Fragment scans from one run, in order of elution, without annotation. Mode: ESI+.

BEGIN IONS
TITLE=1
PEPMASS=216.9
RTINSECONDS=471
80.6 100
90.7 14
96.7 5
98.7 9
148.8 11
158.9 6
159.9 6
161.0 6
172.0 4
172.9 9
173.9 4
175.0 5
180.9 10
188.0 4
188.9 8
197.8 45
198.8 84
199.8 11
END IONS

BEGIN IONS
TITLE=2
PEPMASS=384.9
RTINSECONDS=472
256.7 18
258.6 24
265.8 19
266.8 15
267.8 20
268.8 43
270.0 22
316.9 19
323.8 30
324.8 12
325.8 100
326.7 46
327.9 28
338.8 12
348.9 13
366.0 53
367.0 53
368.0 22
END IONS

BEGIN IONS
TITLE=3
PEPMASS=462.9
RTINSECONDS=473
287.8 10
344.8 12
345.8 36
346.9 18
359.0 11
365.2 11
393.9 12
394.8 21
401.9 18
402.9 16
403.8 68
404.9 100
418.1 10
419.1 9
426.0 18
426.9 15
444.1 46
445.1 34
END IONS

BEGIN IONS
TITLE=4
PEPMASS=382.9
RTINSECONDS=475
190.9 7
254.8 8
256.7 20
264.8 19
265.8 28
266.8 14
267.9 10
314.9 8
321.9 10
323.8 100
324.8 29
325.9 53
341.3 12
345.9 8
364.0 25
364.9 94
365.9 70
367.0 8
END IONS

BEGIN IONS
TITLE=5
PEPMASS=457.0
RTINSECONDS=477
338.8 30
339.9 43
340.8 38
387.8 25
388.7 37
389.8 14
395.9 19
396.9 19
397.8 63
398.9 100
399.8 42
410.0 20
419.9 25
420.9 20
427.9 16
438.0 44
439.0 57
440.1 33
END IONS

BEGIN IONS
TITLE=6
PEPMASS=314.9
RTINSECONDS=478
140.0 13
186.9 14
196.7 24
198.7 42
200.8 16
246.8 13
253.9 25
254.8 52
255.8 45
256.8 63
271.0 15
271.9 15
279.0 17
285.8 10
286.7 8
296.0 63
296.9 100
298.0 24
END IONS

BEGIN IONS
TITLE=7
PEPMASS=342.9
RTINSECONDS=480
216.9 15
224.8 9
226.0 10
226.9 12
273.9 10
275.9 11
282.8 12
283.8 12
284.8 40
285.9 11
297.0 8
307.0 21
315.9 10
324.0 37
325.0 86
325.9 100
326.9 86
328.0 11
END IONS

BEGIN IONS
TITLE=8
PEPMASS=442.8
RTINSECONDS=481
323.9 8
324.7 11
325.9 12
326.7 22
327.9 10
373.9 8
374.7 25
381.8 28
382.9 34
383.8 100
384.8 48
385.8 36
399.1 11
405.9 13
406.8 11
424.1 28
425.2 29
426.1 11
END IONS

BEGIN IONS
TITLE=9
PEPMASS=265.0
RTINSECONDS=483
80.7 11
82.7 13
196.7 89
204.9 10
205.9 5
206.8 71
207.8 8
227.9 6
236.0 6
236.9 7
245.9 15
246.8 52
247.9 8
248.9 100
249.8 26
250.9 53
251.8 17
252.8 7
END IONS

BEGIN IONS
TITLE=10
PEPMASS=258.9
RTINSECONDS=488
80.7 19
82.8 9
96.7 6
139.9 5
140.8 9
198.7 95
199.9 45
200.7 100
212.9 5
214.0 7
216.0 5
221.9 11
222.8 23
229.8 6
231.0 7
239.8 33
240.8 43
241.8 25
END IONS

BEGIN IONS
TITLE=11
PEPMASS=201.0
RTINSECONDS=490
73.8 22
80.7 37
82.7 52
106.9 9
145.0 9
155.9 8
156.9 11
157.9 14
158.8 16
159.9 18
164.8 9
173.0 22
173.8 16
177.8 11
181.8 38
182.8 100
183.9 17
200.7 14
END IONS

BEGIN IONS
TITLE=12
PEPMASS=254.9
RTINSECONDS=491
80.7 14
82.8 5
138.8 3
140.0 3
193.9 8
194.9 8
196.7 100
210.0 3
212.1 3
219.0 3
225.9 5
227.0 6
235.9 14
236.9 24
237.9 2
240.0 4
243.9 4
244.9 4
END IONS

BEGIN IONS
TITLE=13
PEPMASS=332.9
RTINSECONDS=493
206.9 8
213.9 9
216.8 82
263.8 10
264.8 26
271.9 88
272.9 30
273.9 100
274.8 38
275.9 34
288.0 10
295.9 8
296.8 34
304.9 12
314.0 58
315.0 66
315.9 66
316.8 21
END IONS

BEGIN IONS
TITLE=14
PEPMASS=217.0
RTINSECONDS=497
80.6 100
90.8 13
98.8 9
147.0 8
148.7 7
158.9 6
159.9 4
161.0 8
173.0 6
174.0 4
175.0 6
180.9 6
188.9 8
190.1 4
197.9 23
198.8 69
200.0 9
201.0 4
END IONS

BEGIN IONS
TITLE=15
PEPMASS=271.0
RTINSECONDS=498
80.7 3
82.8 2
96.7 2
198.9 2
210.0 2
211.0 3
213.9 100
232.9 2
235.0 3
243.0 2
251.8 6
252.9 19
253.9 33
254.9 22
255.8 9
256.8 6
257.9 2
270.8 4
END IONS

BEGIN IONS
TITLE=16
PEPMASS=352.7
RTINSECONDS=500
222.9 65
236.8 8
282.2 8
291.9 8
292.8 16
293.8 20
294.8 35
295.9 10
307.0 5
308.0 9
309.0 5
312.7 6
315.9 6
316.8 6
325.0 5
334.0 100
334.9 63
335.9 8
END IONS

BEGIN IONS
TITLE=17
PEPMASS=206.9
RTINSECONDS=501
80.7 100
90.7 4
134.9 2
137.0 2
143.9 4
146.8 3
169.8 6
174.7 4
177.9 3
179.0 4
181.9 6
187.9 49
188.8 52
189.8 14
190.8 16
191.9 3
192.9 6
206.8 2
END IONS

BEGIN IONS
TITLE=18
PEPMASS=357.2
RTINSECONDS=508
164.8 6
266.9 19
267.9 40
268.9 21
269.9 9
271.0 4
284.9 49
285.8 100
286.8 54
287.8 7
295.8 3
296.7 5
297.8 7
298.8 7
338.0 12
338.9 9
340.0 12
341.0 6
END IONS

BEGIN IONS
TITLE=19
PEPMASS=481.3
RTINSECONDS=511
362.8 48
363.9 28
364.8 82
365.9 100
366.7 29
412.7 23
420.0 17
420.8 32
421.9 56
422.8 65
423.8 54
434.9 21
444.0 26
445.0 42
446.0 17
461.9 39
462.9 71
464.0 39
END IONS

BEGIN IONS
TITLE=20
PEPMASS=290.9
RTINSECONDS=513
173.9 6
176.9 6
214.0 7
222.7 46
229.8 37
231.9 23
232.9 45
244.9 10
246.9 5
250.8 5
253.9 9
255.0 11
263.0 6
264.0 4
271.9 88
272.9 100
273.9 16
290.8 6
END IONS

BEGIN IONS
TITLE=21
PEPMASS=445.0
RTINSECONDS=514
271.9 36
326.8 34
327.9 29
328.8 74
329.8 59
376.7 52
383.9 49
384.9 28
385.9 100
386.9 57
387.8 46
408.0 25
409.0 26
425.7 23
426.3 38
427.2 59
428.1 29
429.0 54
END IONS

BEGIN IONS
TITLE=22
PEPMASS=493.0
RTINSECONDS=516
374.0 37
374.8 43
375.8 39
376.7 100
378.8 18
424.7 18
432.7 23
433.9 69
434.8 74
435.8 46
446.9 24
448.3 22
456.0 26
456.8 48
464.6 28
473.9 43
474.9 75
476.1 73
END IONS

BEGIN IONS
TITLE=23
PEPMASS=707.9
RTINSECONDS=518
588.7 50
590.6 93
591.8 61
592.8 50
638.6 28
640.5 29
648.5 64
649.6 48
650.7 39
660.5 42
661.9 26
670.1 40
670.9 40
671.9 52
685.2 27
688.2 62
689.2 100
690.3 69
END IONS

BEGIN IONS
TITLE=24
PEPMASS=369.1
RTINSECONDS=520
249.9 17
251.8 15
252.8 18
254.0 7
255.9 6
307.8 34
308.7 12
309.9 100
310.8 30
311.8 32
325.8 6
327.3 13
327.9 5
332.9 5
340.0 4
350.0 36
351.0 27
352.1 14
END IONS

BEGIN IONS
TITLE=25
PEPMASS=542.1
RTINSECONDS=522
422.7 35
423.8 33
424.7 100
425.9 56
426.7 74
474.8 19
481.9 19
482.8 52
483.8 34
484.7 42
504.9 29
505.9 28
512.3 23
513.3 20
514.4 25
522.7 29
524.1 41
525.0 32
END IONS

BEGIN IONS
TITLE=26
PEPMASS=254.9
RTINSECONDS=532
80.7 14
82.7 6
118.8 2
138.8 4
140.0 2
194.0 3
195.0 4
196.7 100
212.1 2
218.8 3
226.0 2
227.0 4
235.8 5
236.8 17
238.0 2
240.0 4
243.8 2
244.9 3
END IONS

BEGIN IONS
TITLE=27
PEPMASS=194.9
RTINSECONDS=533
80.7 38
124.9 5
137.8 5
139.0 4
149.0 3
149.9 4
150.9 4
151.9 6
152.9 6
166.0 5
166.9 46
167.9 6
175.9 21
176.8 100
177.9 10
179.0 8
180.0 5
180.9 4
END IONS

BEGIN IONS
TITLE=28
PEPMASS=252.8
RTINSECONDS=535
80.7 63
82.8 6
195.9 31
197.1 8
209.0 13
211.0 11
213.9 15
216.9 8
223.9 11
224.8 29
225.9 8
233.9 43
234.9 78
235.9 11
241.8 8
242.8 100
243.9 25
244.9 16
END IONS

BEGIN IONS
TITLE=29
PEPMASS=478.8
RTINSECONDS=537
360.7 57
361.8 43
362.7 78
363.9 17
364.7 13
410.8 15
417.8 22
418.8 22
419.8 100
420.8 75
421.8 41
433.2 11
434.1 11
442.0 25
443.0 20
460.1 45
461.0 66
462.1 18
END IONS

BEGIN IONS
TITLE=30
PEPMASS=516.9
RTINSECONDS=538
354.7 14
397.9 15
398.8 24
399.7 22
400.9 47
448.6 34
456.3 18
457.0 19
457.8 41
458.6 45
470.7 15
479.0 24
480.0 20
480.9 25
497.5 24
498.3 63
499.2 100
500.3 14
END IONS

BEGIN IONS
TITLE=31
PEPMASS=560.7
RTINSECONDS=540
441.8 48
442.7 65
443.8 68
444.7 100
492.6 32
500.9 38
501.8 60
502.8 63
514.9 35
523.0 26
524.0 38
524.9 32
532.5 27
540.9 36
542.1 69
543.1 62
550.2 29
551.0 34
END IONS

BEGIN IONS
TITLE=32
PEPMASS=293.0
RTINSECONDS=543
177.0 14
194.8 11
196.8 18
198.8 11
234.7 40
236.0 12
245.1 14
247.9 15
249.0 15
264.9 21
274.0 85
275.0 100
276.0 20
277.2 15
278.9 10
286.1 17
288.1 11
292.9 14
END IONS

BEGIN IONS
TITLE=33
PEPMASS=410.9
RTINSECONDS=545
292.8 16
293.5 14
295.1 18
305.9 16
349.9 18
351.8 48
352.8 11
364.2 19
366.1 20
369.8 14
373.9 39
375.2 15
381.9 18
385.0 12
391.9 100
392.5 21
393.1 37
401.0 17
END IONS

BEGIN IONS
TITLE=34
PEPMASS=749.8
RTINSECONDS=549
291.2 1
292.2 2
360.3 2
361.3 3
378.2 1
379.3 2
405.8 1
406.3 77
407.3 100
408.3 15
409.4 1
424.2 4
425.2 7
465.4 11
466.4 20
467.4 5
689.3 2
730.6 1
END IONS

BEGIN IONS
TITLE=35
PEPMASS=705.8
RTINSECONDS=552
291.3 3
359.3 3
360.4 1
362.4 2
363.3 4
387.3 12
388.4 4
405.3 100
406.3 25
407.3 1
423.2 38
424.2 8
441.4 2
669.5 2
670.3 1
687.3 61
688.4 20
END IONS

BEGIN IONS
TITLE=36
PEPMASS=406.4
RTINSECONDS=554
134.9 6
148.9 6
273.1 10
290.4 6
291.2 49
292.2 14
308.2 23
309.2 6
323.9 5
343.2 18
344.3 6
360.3 100
361.3 38
378.2 68
379.2 26
387.2 14
388.2 11
389.2 6
END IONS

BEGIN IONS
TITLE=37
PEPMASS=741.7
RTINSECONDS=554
441.4 1
442.2 15
443.3 4
459.3 55
460.3 10
477.4 1
595.4 2
613.5 6
614.5 1
626.5 1
627.5 2
696.5 12
697.5 5
722.2 1
723.4 3
724.5 100
725.4 29
END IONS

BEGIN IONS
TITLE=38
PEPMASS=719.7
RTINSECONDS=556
291.2 4
359.3 3
363.3 4
378.3 27
379.3 5
387.3 13
388.2 3
405.3 100
406.3 36
407.3 5
419.3 10
420.3 4
423.3 36
424.3 9
437.3 20
455.2 3
701.4 59
702.4 16
END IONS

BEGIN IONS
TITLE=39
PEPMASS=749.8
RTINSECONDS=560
291.2 2
292.2 2
360.3 2
361.2 3
378.3 2
379.3 2
405.8 2
406.3 75
407.3 100
408.3 19
409.4 2
424.2 4
425.3 3
465.3 13
466.4 21
467.4 4
689.2 2
END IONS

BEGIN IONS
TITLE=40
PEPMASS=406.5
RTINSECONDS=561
134.9 6
273.1 11
274.2 4
291.2 50
292.2 18
308.2 21
309.2 7
325.2 4
343.3 19
344.2 5
360.3 100
361.3 41
371.1 4
378.3 70
379.3 22
387.3 10
388.2 14
389.2 5
END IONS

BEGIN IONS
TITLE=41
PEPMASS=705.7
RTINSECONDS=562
291.2 2
359.3 2
362.3 2
363.3 4
379.3 1
387.3 13
388.3 3
397.2 1
404.8 2
405.3 100
406.3 23
423.3 36
424.3 6
441.3 2
669.3 2
687.3 55
688.3 23
END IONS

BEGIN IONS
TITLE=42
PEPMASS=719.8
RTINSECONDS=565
291.2 5
363.3 4
378.3 12
387.2 12
405.3 100
406.3 29
419.2 9
420.2 7
423.3 34
424.3 9
436.1 9
437.2 26
438.3 5
455.2 3
683.4 3
700.3 6
701.4 64
702.4 20
END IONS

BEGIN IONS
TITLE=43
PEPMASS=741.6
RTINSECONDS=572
442.3 14
443.3 4
459.3 55
460.3 12
477.4 1
595.3 1
613.4 5
614.5 2
625.7 1
627.5 2
696.6 12
697.5 9
704.0 1
712.3 1
722.2 2
723.5 4
724.5 100
725.5 33
END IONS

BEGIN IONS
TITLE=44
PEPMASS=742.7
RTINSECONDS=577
442.3 10
459.3 54
460.3 16
461.4 3
613.4 5
614.5 3
625.9 4
626.8 5
627.6 3
674.5 3
683.4 4
696.5 11
697.6 9
698.5 4
723.4 6
724.5 100
725.5 45
726.5 13
END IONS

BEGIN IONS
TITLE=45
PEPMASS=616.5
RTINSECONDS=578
498.9 5
499.9 4
500.9 4
543.2 6
544.2 3
548.7 3
556.2 6
557.2 100
558.2 35
570.0 4
571.0 4
580.0 3
586.8 3
597.2 7
598.2 13
599.2 5
601.2 3
606.3 3
END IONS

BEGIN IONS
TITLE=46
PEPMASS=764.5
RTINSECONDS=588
404.3 13
406.3 100
407.3 57
408.3 22
422.3 42
423.3 7
424.2 4
465.4 22
466.5 15
467.4 5
481.3 20
482.4 5
646.7 4
718.5 6
741.3 5
745.6 29
746.5 12
747.4 4
END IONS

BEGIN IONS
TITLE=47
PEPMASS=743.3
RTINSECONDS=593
442.3 8
443.3 7
459.3 30
460.3 34
461.4 6
614.5 6
626.7 6
629.6 5
674.7 5
683.2 14
684.5 4
696.7 5
697.6 10
698.6 5
724.3 29
724.8 17
725.5 100
726.6 23
END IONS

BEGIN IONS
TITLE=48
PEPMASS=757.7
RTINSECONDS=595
458.2 11
459.3 37
475.3 40
640.8 18
688.5 13
697.3 14
698.5 13
699.4 11
710.3 20
711.1 15
712.5 15
713.5 12
720.7 15
734.8 11
738.3 39
739.4 60
740.4 100
741.6 32
END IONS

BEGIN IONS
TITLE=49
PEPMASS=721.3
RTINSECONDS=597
378.4 7
380.3 17
387.4 10
403.4 5
405.4 100
406.4 46
407.3 6
419.4 8
420.3 4
421.3 11
423.3 35
424.3 10
437.3 14
439.4 7
685.4 4
701.4 98
702.4 33
703.5 34
END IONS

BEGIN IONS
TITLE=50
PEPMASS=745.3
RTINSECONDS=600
462.2 25
603.6 25
628.8 27
676.8 37
685.4 52
686.3 25
686.9 27
687.9 27
697.8 31
698.8 52
708.0 29
715.1 23
716.3 25
721.6 39
726.1 90
726.7 54
727.5 100
728.4 25
END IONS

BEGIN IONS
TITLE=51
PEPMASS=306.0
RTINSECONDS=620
189.0 10
208.9 18
221.0 12
236.8 45
238.0 16
238.9 40
245.0 12
247.0 11
248.0 19
249.0 22
261.0 27
262.0 11
262.9 14
276.9 21
278.8 28
287.0 100
288.0 99
288.9 59
END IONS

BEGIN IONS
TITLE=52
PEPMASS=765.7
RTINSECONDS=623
406.4 55
407.4 71
422.4 39
423.4 38
647.6 22
696.6 55
697.7 40
706.7 31
707.8 22
718.7 83
719.7 39
721.1 20
741.8 29
744.2 24
746.3 55
747.3 100
748.3 48
751.9 32
END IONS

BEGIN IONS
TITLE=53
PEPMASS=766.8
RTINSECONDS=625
649.6 20
697.7 31
698.7 47
708.4 39
709.7 18
719.9 25
720.6 44
721.6 18
729.1 17
732.0 17
736.3 26
743.0 32
746.9 20
747.4 48
748.2 100
749.4 82
752.2 17
754.1 26
END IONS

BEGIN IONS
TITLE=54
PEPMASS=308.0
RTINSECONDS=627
178.9 32
191.0 27
204.9 17
237.0 19
238.8 50
240.8 33
248.9 59
249.9 80
250.9 51
260.9 24
263.0 40
264.1 20
265.1 23
279.1 20
280.8 25
289.1 100
290.0 96
291.1 81
END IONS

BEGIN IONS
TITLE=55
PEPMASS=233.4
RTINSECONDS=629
96.6 100
121.0 5
135.0 5
149.0 7
160.9 4
163.0 7
164.8 28
174.9 6
177.1 4
187.0 4
188.9 4
191.0 6
205.0 13
206.0 6
214.9 52
216.0 16
217.0 9
218.1 5
END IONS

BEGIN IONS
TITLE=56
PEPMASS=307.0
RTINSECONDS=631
191.0 8
195.0 17
209.1 26
238.9 41
247.9 35
248.9 30
249.9 33
251.1 12
261.0 16
263.1 10
264.1 13
271.0 9
277.8 13
278.9 23
279.8 19
287.9 58
289.0 100
290.1 46
END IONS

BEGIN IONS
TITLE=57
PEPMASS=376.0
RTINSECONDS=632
259.9 7
263.0 11
306.9 28
307.9 6
308.8 14
316.9 33
318.0 30
318.9 22
329.0 10
331.0 22
332.0 11
333.2 6
347.0 10
348.8 8
356.9 61
357.9 71
359.0 100
360.0 20
END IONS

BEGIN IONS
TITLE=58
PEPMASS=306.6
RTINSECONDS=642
186.9 10
191.0 15
209.0 24
237.9 7
238.8 39
246.8 8
247.9 30
249.0 23
261.0 11
263.1 13
264.1 7
271.0 10
278.0 9
279.0 15
280.8 9
288.0 65
289.0 100
290.0 9
END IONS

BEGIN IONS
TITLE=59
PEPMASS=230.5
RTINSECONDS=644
102.9 8
108.9 15
121.0 26
123.0 12
133.0 10
135.0 38
146.9 27
149.0 34
161.0 40
175.0 66
185.0 13
189.0 37
202.1 11
203.1 26
211.9 100
212.9 89
214.0 14
214.9 15
END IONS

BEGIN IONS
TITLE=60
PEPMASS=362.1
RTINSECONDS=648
287.1 5
291.0 4
292.9 10
294.9 14
301.0 13
302.0 5
302.9 14
304.0 6
305.0 12
317.0 12
319.1 10
320.2 4
330.1 5
333.1 8
342.9 59
344.0 100
344.9 24
345.7 10
END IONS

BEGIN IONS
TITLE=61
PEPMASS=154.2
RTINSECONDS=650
69.7 8
80.8 7
82.8 6
92.9 6
94.9 29
96.8 100
97.9 13
98.9 8
106.9 12
108.9 34
110.0 8
110.9 23
125.0 17
125.9 13
126.9 79
134.9 56
135.9 34
136.9 31
END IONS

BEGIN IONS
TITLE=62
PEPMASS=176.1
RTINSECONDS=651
80.9 19
92.9 10
94.8 22
104.9 22
106.9 29
118.8 66
120.8 58
131.0 14
132.9 100
134.0 11
134.9 34
146.9 95
147.9 21
148.9 31
157.0 27
157.9 14
158.9 36
161.0 10
END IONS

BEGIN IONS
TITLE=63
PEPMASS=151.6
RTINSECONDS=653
80.8 27
92.9 11
94.8 75
95.9 3
104.8 7
106.9 18
108.0 4
108.9 65
109.9 10
119.9 21
120.9 5
122.9 49
123.9 4
132.8 100
133.9 14
134.8 36
136.9 3
151.8 6
END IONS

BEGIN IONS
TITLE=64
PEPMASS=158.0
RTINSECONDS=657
62.8 3
90.7 4
104.8 7
110.9 3
112.9 2
114.8 30
115.8 2
116.9 6
128.8 100
129.9 9
130.9 26
132.8 7
138.8 16
139.9 6
140.9 3
141.8 15
142.8 8
143.9 4
END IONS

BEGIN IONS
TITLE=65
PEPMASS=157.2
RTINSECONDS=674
104.8 8
110.9 2
111.9 2
114.8 29
115.9 1
128.8 100
129.9 7
132.9 7
138.8 28
140.0 2
140.9 5
141.9 15
143.0 6
END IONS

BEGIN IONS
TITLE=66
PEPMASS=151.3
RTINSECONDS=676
80.9 14
82.8 6
92.9 8
94.8 50
105.0 4
106.9 20
108.0 2
108.8 45
109.9 5
118.8 4
119.9 17
122.9 37
123.9 6
132.8 100
133.8 10
134.8 29
135.8 4
137.0 3
END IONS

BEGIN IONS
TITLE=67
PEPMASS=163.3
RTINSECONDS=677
80.9 16
92.8 12
94.9 9
104.8 71
105.9 7
106.8 65
118.9 8
119.9 10
120.9 100
122.0 11
132.9 20
134.1 8
134.9 60
136.0 9
144.8 38
146.9 7
148.9 54
150.0 5
END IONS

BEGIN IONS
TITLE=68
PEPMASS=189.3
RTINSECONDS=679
85.9 9
94.9 9
104.9 7
106.9 10
118.9 20
132.9 37
133.9 6
143.0 9
145.0 9
146.0 6
146.9 76
148.0 10
160.0 11
160.9 100
162.0 17
170.9 91
172.0 22
173.1 9
END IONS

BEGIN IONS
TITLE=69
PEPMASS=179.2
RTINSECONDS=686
94.9 10
109.0 15
118.9 8
120.9 12
121.9 5
122.8 61
133.0 6
134.0 6
134.9 17
136.0 12
136.9 25
150.0 7
151.0 27
151.9 11
160.9 100
161.9 33
162.9 11
164.9 24
END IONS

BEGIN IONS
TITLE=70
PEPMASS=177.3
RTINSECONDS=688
80.9 17
92.9 12
94.9 34
106.9 36
117.9 12
118.9 9
119.9 21
120.9 100
122.0 9
132.8 22
134.0 18
135.0 57
148.0 14
148.9 75
149.9 12
158.9 83
160.0 24
161.0 10
END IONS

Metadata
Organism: Ruegeria mobilis
Mass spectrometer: LTQ FT
Preparation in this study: Microbial colonies sampled directly with a Prosolia flow-probe liquid microjunction surface sampling; MS1 acquisition on LTQ FT.
This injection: material: microbial culture; method: flow-probe liquid microjunction sampling, LTQ FT, MS1
Dataset: 40 Microbial Strains Worldwide Real-Time Metabolomics Using Flow-Probe Raw Thermo Files
